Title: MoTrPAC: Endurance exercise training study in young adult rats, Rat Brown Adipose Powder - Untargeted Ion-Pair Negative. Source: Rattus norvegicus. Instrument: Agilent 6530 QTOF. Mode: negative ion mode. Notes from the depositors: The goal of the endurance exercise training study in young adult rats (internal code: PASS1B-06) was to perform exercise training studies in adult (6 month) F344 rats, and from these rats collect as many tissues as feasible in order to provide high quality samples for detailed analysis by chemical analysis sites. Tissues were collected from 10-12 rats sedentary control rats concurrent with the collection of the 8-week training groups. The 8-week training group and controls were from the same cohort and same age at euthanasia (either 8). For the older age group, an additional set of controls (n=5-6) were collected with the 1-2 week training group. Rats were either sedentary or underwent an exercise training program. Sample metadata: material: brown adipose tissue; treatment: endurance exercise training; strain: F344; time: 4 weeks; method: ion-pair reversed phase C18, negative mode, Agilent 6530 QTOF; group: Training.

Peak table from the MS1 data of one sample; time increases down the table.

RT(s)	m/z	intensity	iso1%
733	243.900	2.1e3	-
734	644.798	4.0e3	-
734	389.241	3.6e3	-
737	565.838	5.3e3	-
737	848.149	2.6e3	36
738	480.860	4.8e3	-
738	430.329	3.4e3	33
738	984.708	2.9e3	-
738	427.354	2.3e3	-
738	380.281	2.2e3	-
740	276.993	2.1e3	-
741	650.815	4.9e3	-
742	210.150	5.5e3	-
742	408.057	5.5e3	-
742	735.792	5.0e3	-
743	343.261	2.8e3	-
744	820.770	4.1e3	-
744	499.189	3.9e3	20
745	1160.679	2.3e3	-
747	1009.104	2.8e3	35
747	833.130	2.4e3	-
748	850.165	8.2e3	34
748	924.127	3.6e3	31
748	1094.081	2.7e3	-
748	918.110	2.6e3	28
748	405.229	2.3e3	-
749	1179.059	2.1e3	-
750	872.146	2.3e3	33
750	308.999	2.2e3	-
750	573.019	2.1e3	-
753	1075.702	3.3e3	-
754	669.031	2.7e3	-
755	294.985	2.7e3	-
755	603.034	2.5e3	-
756	990.725	3.3e3	-
757	537.027	2.4e3	-
757	671.032	2.3e3	-
758	599.261	2.2e3	-
758	512.270	2.1e3	-
759	514.285	7.8e3	32
759	547.020	3.2e3	-
759	673.038	3.0e3	-
760	454.050	3.6e3	-
760	484.376	2.3e3	-
760	423.010	2.3e3	-
760	521.017	2.2e3	-
763	647.039	3.0e3	44
763	501.024	2.6e3	-
764	497.017	2.3e3	-
765	493.018	2.6e3	-
765	695.048	2.6e3	-
766	497.025	2.4e3	-
766	329.192	2.3e3	-
767	677.031	3.8e3	-
767	439.017	2.1e3	-
769	503.017	3.2e3	-
770	673.035	4.3e3	-
770	751.039	2.2e3	-
771	627.032	7.9e3	-
771	864.181	6.8e3	26
771	495.023	3.6e3	-
771	514.022	2.3e3	-
771	731.049	2.3e3	-
772	613.023	5.4e3	-
772	653.036	4.6e3	-
772	723.046	3.4e3	-
772	483.020	3.2e3	-
772	431.288	2.9e3	-
772	451.018	2.7e3	-
772	429.015	2.3e3	-
773	671.036	4.7e3	-
773	582.023	2.3e3	-
773	630.029	2.2e3	-
774	591.033	5.5e3	-
774	513.022	4.1e3	-
775	623.040	4.9e3	-
775	465.017	4.2e3	-
775	400.246	3.0e3	-
775	743.039	2.8e3	-
775	471.019	2.7e3	-
775	713.047	2.5e3	-
775	676.041	2.2e3	-
775	572.025	2.2e3	-
776	631.027	4.7e3	-
776	667.047	4.0e3	-
776	507.022	3.6e3	-
776	699.044	3.3e3	-
776	459.017	2.5e3	-
776	439.015	2.4e3	-
776	538.027	2.3e3	-
776	457.018	2.2e3	-
777	517.014	4.0e3	-
777	483.017	3.9e3	-
777	401.338	3.8e3	-
777	425.016	2.3e3	-
777	407.008	2.2e3	-
778	595.028	6.8e3	-
778	465.012	3.7e3	-
778	449.020	3.0e3	-
778	453.013	3.0e3	-
778	489.020	2.8e3	-
779	641.035	6.2e3	-
779	517.020	5.0e3	-
779	594.034	2.2e3	-
780	558.328	6.2e3	41
780	461.019	2.6e3	-
780	419.007	2.4e3	-
780	644.033	2.2e3	-
780	409.007	2.1e3	-
781	428.277	3.5e3	-
781	638.039	2.6e3	-
781	938.140	2.5e3	-
781	813.039	2.4e3	-
781	666.038	2.2e3	-
782	635.037	4.9e3	-
782	481.019	3.8e3	-
782	761.044	2.8e3	-
782	381.006	2.5e3	-
783	577.030	7.5e3	-
783	527.026	5.5e3	-
783	431.017	2.5e3	-
783	600.023	2.3e3	-
784	445.014	3.2e3	-
784	530.031	2.4e3	-
784	389.007	2.2e3	-
785	575.028	5.7e3	44
785	607.035	5.7e3	-
785	513.025	4.6e3	-
785	343.261	3.1e3	-
785	449.011	3.1e3	-
785	542.333	2.1e3	-
786	473.009	6.1e3	-
786	143.108	6.1e3	-
786	441.007	3.5e3	-
786	415.012	2.6e3	-
787	501.021	5.2e3	-
787	475.017	3.9e3	-
787	686.045	2.4e3	-
788	519.024	8.1e3	28
788	251.096	7.1e3	-
788	579.028	6.8e3	-
788	599.023	6.1e3	-
788	499.018	5.4e3	-
788	385.271	5.1e3	-
788	539.028	5.0e3	-
788	509.018	4.5e3	37
788	491.014	4.5e3	-
788	481.013	3.8e3	-
788	592.032	3.0e3	-
788	853.038	2.3e3	-
789	549.020	6.6e3	-
789	547.029	6.4e3	-
789	605.035	6.0e3	38
789	585.031	5.2e3	-
789	435.011	3.1e3	-
789	556.024	2.2e3	-
790	563.024	7.0e3	-
790	529.024	6.7e3	-
790	533.022	6.2e3	-
790	591.033	6.2e3	39
790	653.037	5.4e3	-
790	527.221	5.2e3	-
790	451.008	3.9e3	-
790	843.057	2.7e3	-
790	395.009	2.5e3	-
790	552.029	2.5e3	-
790	877.045	2.4e3	-
790	572.032	2.3e3	-
790	524.021	2.3e3	-
791	569.026	9.0e3	-
791	537.021	8.2e3	-
791	531.022	6.6e3	-
791	643.036	6.6e3	-
791	545.025	5.6e3	-
791	515.024	5.5e3	-
791	378.153	5.1e3	-
791	483.011	4.8e3	-
791	507.024	4.4e3	-
791	521.014	4.3e3	-
791	759.040	3.6e3	-
791	433.010	3.6e3	-
791	831.054	3.1e3	-
791	584.031	3.1e3	-
791	461.013	3.0e3	-
791	861.047	2.7e3	-
791	443.012	2.7e3	-
791	392.998	2.3e3	-
791	409.002	2.2e3	-
791	536.014	2.1e3	-
792	597.029	7.3e3	-
792	581.023	7.3e3	42
792	615.031	7.3e3	44
792	513.017	5.7e3	-
792	439.006	5.2e3	-
792	495.016	4.5e3	32
792	469.021	4.3e3	-
792	453.011	3.5e3	-
792	437.006	3.2e3	-
792	620.039	2.6e3	-
792	875.047	2.4e3	-
